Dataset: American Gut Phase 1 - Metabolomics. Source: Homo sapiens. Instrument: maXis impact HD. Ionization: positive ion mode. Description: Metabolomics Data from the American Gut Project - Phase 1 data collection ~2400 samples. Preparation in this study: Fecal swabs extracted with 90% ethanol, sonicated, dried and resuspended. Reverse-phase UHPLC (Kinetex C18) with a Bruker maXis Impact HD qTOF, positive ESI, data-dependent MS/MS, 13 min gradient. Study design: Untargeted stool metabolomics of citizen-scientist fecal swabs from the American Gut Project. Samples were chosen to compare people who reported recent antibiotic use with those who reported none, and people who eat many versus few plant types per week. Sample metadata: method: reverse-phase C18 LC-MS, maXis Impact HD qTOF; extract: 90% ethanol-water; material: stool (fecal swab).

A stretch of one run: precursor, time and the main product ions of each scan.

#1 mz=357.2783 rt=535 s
very strong [>50%]: 357.2809. medium [4-15%]: 109.1026,132.1095,145.0953,149.0950,191.1828,215.0634,289.2156,311.3186,332.8268.

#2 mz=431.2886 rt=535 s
very strong [>50%]: 98.9838. strong [15-50%]: 429.2809,429.3134,431.2837. medium [4-15%]: 116.9981,119.0843,147.1173,165.0896,311.2937,347.0776.

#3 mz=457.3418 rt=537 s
very strong [>50%]: 457.3478. medium [4-15%]: 101.0025,118.1198,144.1164,190.9077,289.1541,364.2380,393.7701,454.4984,455.3423.

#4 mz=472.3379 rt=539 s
very strong [>50%]: 472.3333. strong [15-50%]: 98.9841,116.9907,122.0174,372.3747,426.2866. medium [4-15%]: 119.0814,175.1239,448.7180,469.0860.

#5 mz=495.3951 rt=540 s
very strong [>50%]: 98.9841. strong [15-50%]: 267.1709,435.3674,436.3681,457.3459. medium [4-15%]: 133.0879,413.3248,476.3734,493.2219,493.5443.

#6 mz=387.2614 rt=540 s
very strong [>50%]: 385.2948. strong [15-50%]: 89.0613,227.1998,365.1480,385.2618. medium [4-15%]: 139.0459,163.9289,268.2731,339.3452,361.9362.

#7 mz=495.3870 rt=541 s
very strong [>50%]: 98.9838. strong [15-50%]: 267.1698,435.3594,457.3371,493.5580. medium [4-15%]: 116.9957,227.1920,268.1569,436.3619,493.2298.

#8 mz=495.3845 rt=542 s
very strong [>50%]: 98.9840. strong [15-50%]: 267.1772,270.3180,435.3590,457.3461. medium [4-15%]: 99.1200,116.9962,436.3675,492.5702,493.2199.

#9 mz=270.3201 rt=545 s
very strong [>50%]: 81.0732,85.1014,158.1665,158.1931,172.0835,225.2149,227.0656,252.1523,264.9599. strong [15-50%]: 213.1258.

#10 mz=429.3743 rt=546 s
very strong [>50%]: 427.3022,429.3762. strong [15-50%]: 165.0900,427.2606,427.3544. medium [4-15%]: 87.0794,89.0816,163.1126,267.2002,412.3391.

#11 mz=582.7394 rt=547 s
very strong [>50%]: 580.3864,580.8892. strong [15-50%]: 175.1280,186.1223,248.1581,273.1859,371.2361. medium [4-15%]: 89.0583,117.0909,257.2343.

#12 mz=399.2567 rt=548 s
very strong [>50%]: 101.0964,199.0748,299.1642. strong [15-50%]: 150.0907,156.1454,199.0474,243.0936,296.2987,311.3011. medium [4-15%]: 359.3663.
